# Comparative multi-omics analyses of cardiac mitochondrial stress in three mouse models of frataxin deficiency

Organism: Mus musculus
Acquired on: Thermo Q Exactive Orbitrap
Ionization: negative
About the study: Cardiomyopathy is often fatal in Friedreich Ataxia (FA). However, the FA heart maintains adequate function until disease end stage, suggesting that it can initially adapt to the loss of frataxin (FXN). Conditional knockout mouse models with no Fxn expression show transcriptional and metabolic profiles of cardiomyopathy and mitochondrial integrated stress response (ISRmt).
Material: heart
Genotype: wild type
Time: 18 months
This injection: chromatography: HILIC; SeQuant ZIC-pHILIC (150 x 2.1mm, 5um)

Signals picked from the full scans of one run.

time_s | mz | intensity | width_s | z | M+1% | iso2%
671 | 428.059 | 5.0e5 | 14 | 1 | 12 | -
671 | 86.516 | 4.0e5 | 8 | - | - | -
672 | 693.119 | 1.1e7 | 11 | 1 | 24 | 6
672 | 286.060 | 1.5e6 | 12 | 1 | 7 | 5
672 | 538.083 | 8.7e5 | 13 | 1 | 20 | 4
672 | 664.118 | 7.0e5 | 11 | 1 | 25 | 6
672 | 77.016 | 4.7e5 | 11 | - | - | -
673 | 134.047 | 1.2e6 | 49 | 1 | 7 | -
673 | 529.122 | 8.8e5 | 9 | 1 | 18 | -
674 | 242.080 | 6.1e6 | 10 | 1 | 7 | 2
674 | 168.043 | 2.5e6 | 10 | 1 | 5 | -
677 | 89.024 | 5.1e6 | 47 | - | - | -
678 | 653.140 | 2.3e6 | 11 | 1 | 26 | 7
683 | 102.056 | 8.0e5 | 6 | - | - | -
684 | 306.076 | 4.8e7 | 12 | 1 | 11 | 4
684 | 324.094 | 1.8e6 | 10 | 1 | 13 | 2
684 | 613.160 | 1.3e6 | 8 | 1 | 25 | 9
684 | 431.091 | 4.9e5 | 14 | 1 | 16 | 7
685 | 195.051 | 2.7e6 | 14 | 1 | 8 | 2
685 | 267.066 | 4.6e5 | 17 | 1 | 11 | -
686 | 328.058 | 5.9e5 | 17 | 1 | 13 | 5
688 | 252.055 | 1.1e6 | 10 | 1 | 8 | 5
690 | 146.092 | 9.6e5 | 6 | 1 | 7 | -
691 | 293.099 | 5.7e5 | 11 | 1 | 15 | -
692 | 146.046 | 3.2e8 | 9 | 1 | 6 | 1
692 | 128.035 | 1.5e7 | 12 | 1 | 6 | 1
692 | 102.056 | 6.3e6 | 9 | 1 | 4 | -
692 | 315.081 | 3.0e6 | 9 | 1 | 10 | 2
692 | 147.043 | 1.1e6 | 11 | - | - | -
692 | 337.063 | 4.2e5 | 11 | - | - | -
695 | 286.060 | 1.4e6 | 10 | 1 | 9 | -
696 | 196.028 | 5.3e6 | 10 | 1 | 6 | 4
696 | 229.083 | 8.1e5 | 12 | 1 | 9 | -
696 | 117.019 | 6.3e5 | 25 | - | - | -
697 | 151.015 | 1.5e6 | 44 | - | - | -
698 | 272.054 | 1.4e6 | 10 | 1 | 8 | -
698 | 301.065 | 5.5e5 | 6 | 1 | 11 | -
698 | 145.014 | 4.9e5 | 29 | - | - | -
698 | 160.061 | 4.5e5 | 8 | - | - | -
701 | 382.550 | 2.9e6 | 12 | 2 | 27 | -
701 | 766.108 | 8.0e5 | 13 | 1 | 27 | 9
701 | 547.121 | 4.0e5 | 10 | 1 | 17 | -
702 | 155.002 | 9.6e5 | 15 | - | - | -
703 | 324.087 | 6.7e5 | 11 | 1 | 11 | 5
704 | 88.040 | 1.2e6 | 20 | 1 | 4 | -
706 | 132.030 | 1.0e8 | 12 | 1 | 0 | 1
706 | 133.033 | 4.8e6 | 11 | 1 | 2 | 1
706 | 287.050 | 1.6e6 | 10 | 1 | 9 | 2
706 | 165.019 | 1.2e6 | 12 | 1 | 10 | -
706 | 115.004 | 1.1e6 | 12 | 1 | 4 | -
706 | 114.020 | 7.1e5 | 17 | 1 | 5 | -
707 | 244.023 | 5.3e5 | 10 | 1 | 5 | -
707 | 266.005 | 4.0e5 | 11 | - | - | -
708 | 110.985 | 3.2e6 | 12 | 1 | 1 | -
708 | 145.062 | 6.1e5 | 5 | - | - | -
708 | 78.959 | 4.8e5 | 11 | - | - | -
708 | 431.091 | 4.1e5 | 5 | - | - | -
709 | 188.963 | 9.8e5 | 12 | - | - | -
711 | 231.062 | 5.1e5 | 11 | 1 | 10 | -
711 | 266.940 | 4.3e5 | 14 | - | - | -
713 | 188.056 | 6.4e5 | 9 | 1 | 8 | -
713 | 291.049 | 3.9e5 | 8 | - | - | -
714 | 239.077 | 8.5e6 | 11 | 1 | 9 | 1
714 | 273.038 | 7.8e6 | 10 | 1 | 8 | 2
714 | 179.056 | 5.2e6 | 11 | 1 | 7 | 1
714 | 141.017 | 2.3e6 | 39 | - | - | -
714 | 215.033 | 1.2e6 | 6 | 1 | 8 | 35
714 | 247.049 | 4.3e5 | 14 | 1 | 9 | -
716 | 161.045 | 6.6e5 | 10 | 1 | 7 | -
717 | 324.087 | 7.7e5 | 8 | 1 | 9 | 4
717 | 204.051 | 5.6e5 | 9 | 1 | 7 | -
717 | 382.101 | 5.0e5 | 8 | 1 | 15 | -
717 | 304.044 | 4.5e5 | 9 | - | - | -
718 | 248.984 | 1.2e6 | 8 | - | - | -
718 | 200.056 | 5.8e5 | 12 | 1 | 10 | -
718 | 445.052 | 5.6e5 | 8 | 1 | 11 | -
722 | 89.024 | 4.1e6 | 12 | - | - | -
722 | 88.004 | 9.7e5 | 53 | 1 | 3 | -
723 | 140.012 | 5.1e6 | 11 | - | - | -
723 | 402.987 | 1.3e6 | 14 | 1 | 10 | -
723 | 312.026 | 5.0e5 | 11 | 1 | 6 | -
726 | 171.006 | 5.2e7 | 10 | 1 | 3 | 1
726 | 343.020 | 3.0e7 | 10 | 1 | 7 | 3
726 | 515.034 | 1.9e6 | 7 | 1 | 12 | 4
726 | 229.012 | 1.8e6 | 11 | 1 | 6 | 2
726 | 401.026 | 1.1e6 | 10 | 1 | 10 | 5
726 | 155.002 | 9.8e5 | 35 | - | - | -
726 | 175.025 | 9.3e5 | 12 | 1 | 7 | 3
726 | 347.038 | 5.2e5 | 10 | 1 | 11 | -
726 | 78.959 | 4.9e5 | 20 | - | - | -
727 | 270.932 | 6.0e5 | 14 | - | - | -
728 | 75.009 | 6.6e5 | 7 | - | - | -
731 | 363.033 | 3.2e6 | 19 | 1 | 10 | 3
731 | 346.055 | 2.7e6 | 10 | 1 | 10 | 2
731 | 558.064 | 2.6e6 | 12 | 1 | 16 | 4
731 | 381.044 | 1.8e6 | 19 | 1 | 10 | -
732 | 141.017 | 1.9e6 | 31 | - | - | -
732 | 146.046 | 5.4e5 | 23 | - | - | -
733 | 174.041 | 1.5e7 | 10 | 1 | 7 | 1
733 | 495.042 | 5.6e5 | 10 | 1 | 16 | -
733 | 182.013 | 3.9e5 | 11 | - | - | -
736 | 111.009 | 4.9e5 | 9 | - | - | -
738 | 210.029 | 3.6e6 | 10 | 1 | 4 | 1
738 | 637.058 | 4.9e5 | 9 | 1 | 21 | -
739 | 323.029 | 3.6e6 | 11 | 1 | 10 | 2
739 | 515.055 | 6.8e5 | 9 | 1 | 17 | 4
739 | 218.031 | 4.9e5 | 55 | - | - | -
739 | 533.066 | 4.0e5 | 9 | 1 | 18 | 7
740 | 303.033 | 2.7e6 | 10 | 1 | 7 | 9
740 | 75.009 | 6.5e5 | 7 | 1 | 4 | -
742 | 426.022 | 5.3e7 | 12 | 1 | 11 | 2
742 | 147.030 | 7.5e6 | 33 | 1 | 0 | 1
742 | 853.052 | 1.8e6 | 12 | 1 | 27 | 7
742 | 87.009 | 1.0e6 | 29 | 1 | 5 | -
742 | 135.030 | 8.8e5 | 17 | 1 | 5 | -
742 | 508.012 | 4.1e5 | 13 | 1 | 28 | 15
742 | 148.033 | 4.0e5 | 33 | 1 | 19 | -
743 | 191.020 | 9.8e6 | 18 | 1 | 7 | 2
743 | 129.019 | 4.9e6 | 15 | 1 | 6 | 1
743 | 209.030 | 2.9e6 | 18 | 1 | 7 | -
743 | 401.057 | 1.6e6 | 15 | 1 | 14 | 4
743 | 298.024 | 1.5e6 | 12 | 1 | 10 | 4
743 | 383.047 | 1.2e6 | 15 | 1 | 13 | 3
743 | 316.034 | 1.1e6 | 11 | 1 | 7 | 4
743 | 419.068 | 8.8e5 | 15 | 1 | 14 | 4
743 | 111.009 | 7.0e5 | 15 | 1 | 8 | -
743 | 448.004 | 5.4e5 | 17 | 1 | 12 | -
743 | 165.040 | 4.0e5 | 17 | - | - | -
744 | 243.027 | 1.9e6 | 11 | 1 | 7 | 2
744 | 435.054 | 4.7e5 | 10 | 1 | 17 | -
745 | 119.035 | 5.0e6 | 256 | - | - | -
745 | 89.024 | 3.8e6 | 29 | - | - | -
745 | 239.034 | 9.5e5 | 12 | 1 | 6 | 4
746 | 75.009 | 7.1e5 | 6 | - | - | -
748 | 606.074 | 6.2e6 | 13 | 1 | 20 | 5
749 | 302.534 | 5.2e5 | 12 | 1 | 6 | -
750 | 445.053 | 1.3e6 | 10 | 1 | 13 | 4
751 | 96.970 | 4.5e6 | 5 | - | - | -
753 | 523.999 | 8.9e5 | 11 | 1 | 11 | -
754 | 224.023 | 2.7e7 | 10 | 1 | 6 | 4
754 | 124.007 | 1.4e6 | 11 | - | - | -
754 | 288.997 | 6.1e5 | 9 | 1 | 7 | -
754 | 307.007 | 4.5e5 | 10 | - | - | -
755 | 119.035 | 4.6e6 | 6 | - | - | -
755 | 322.000 | 3.2e6 | 7 | 1 | 6 | 4
755 | 347.040 | 2.6e6 | 11 | 1 | 10 | 2
755 | 78.959 | 2.5e6 | 5 | - | - | -
755 | 112.052 | 9.6e5 | 16 | - | - | -
755 | 88.040 | 4.3e5 | 150 | - | - | -
756 | 445.017 | 7.7e5 | 10 | 1 | 12 | -
758 | 96.970 | 6.2e7 | 5 | 1 | 0 | 1
760 | 117.019 | 6.7e7 | 11 | 1 | 0 | 1
760 | 194.946 | 6.5e7 | 16 | - | - | -
760 | 176.936 | 2.1e7 | 15 | 1 | 0 | 2
760 | 292.923 | 1.5e7 | 17 | 1 | 1 | -
760 | 78.959 | 3.8e6 | 7 | - | - | -
760 | 118.023 | 3.0e6 | 11 | 1 | 2 | 1
760 | 109.004 | 2.2e6 | 5 | - | - | -
760 | 390.900 | 1.7e6 | 19 | - | - | -
760 | 73.029 | 1.3e6 | 11 | 1 | 4 | -
760 | 196.951 | 1.1e6 | 14 | - | - | -
760 | 214.996 | 1.1e6 | 10 | 1 | 5 | -
760 | 99.009 | 9.5e5 | 14 | 1 | 4 | -
760 | 488.877 | 5.1e5 | 19 | - | - | -
760 | 132.946 | 4.1e5 | 15 | - | - | -
761 | 96.970 | 6.6e7 | 11 | 1 | 0 | 1
761 | 128.035 | 1.9e6 | 35 | - | - | -
761 | 174.947 | 9.9e5 | 19 | - | - | -
761 | 155.002 | 7.2e5 | 15 | - | - | -
761 | 322.044 | 6.5e5 | 11 | 1 | 12 | -
761 | 216.928 | 4.5e5 | 42 | - | - | -
762 | 512.823 | 1.7e6 | 19 | 1 | 6 | 4
762 | 414.846 | 1.5e6 | 17 | 1 | 6 | 2
762 | 112.052 | 9.0e5 | 39 | - | - | -
762 | 178.973 | 4.9e5 | 36 | - | - | -
765 | 259.022 | 6.0e6 | 20 | 1 | 6 | 2
766 | 356.999 | 3.0e6 | 21 | 1 | 7 | 3
766 | 454.976 | 4.3e5 | 23 | - | - | -
767 | 135.945 | 4.8e5 | 25 | - | - | -
776 | 135.030 | 7.8e5 | 27 | 1 | 5 | -
778 | 196.895 | 1.6e6 | 25 | - | - | -
779 | 155.002 | 7.8e5 | 10 | - | - | -
780 | 89.024 | 3.5e6 | 17 | - | - | -
780 | 75.009 | 7.0e5 | 29 | - | - | -
780 | 116.035 | 4.0e5 | 210 | - | - | -
781 | 207.015 | 4.1e5 | 25 | 1 | 9 | -
783 | 412.882 | 5.9e5 | 42 | - | - | -
785 | 145.014 | 5.9e6 | 12 | 1 | 5 | -
785 | 101.024 | 1.6e6 | 14 | 1 | 5 | -
787 | 89.024 | 3.1e6 | 6 | - | - | -
787 | 210.008 | 7.2e5 | 10 | 1 | 6 | 5
787 | 314.905 | 5.9e5 | 44 | - | - | -
790 | 115.004 | 5.0e6 | 5 | - | - | -
792 | 109.004 | 2.3e6 | 33 | - | - | -
792 | 151.015 | 1.3e6 | 61 | - | - | -
792 | 155.002 | 8.5e5 | 35 | - | - | -
793 | 133.008 | 7.1e5 | 14 | - | - | -
795 | 71.014 | 5.1e5 | 8 | - | - | -
797 | 133.014 | 1.8e8 | 14 | 1 | 5 | 1
797 | 275.022 | 5.8e6 | 9 | 1 | 8 | 2
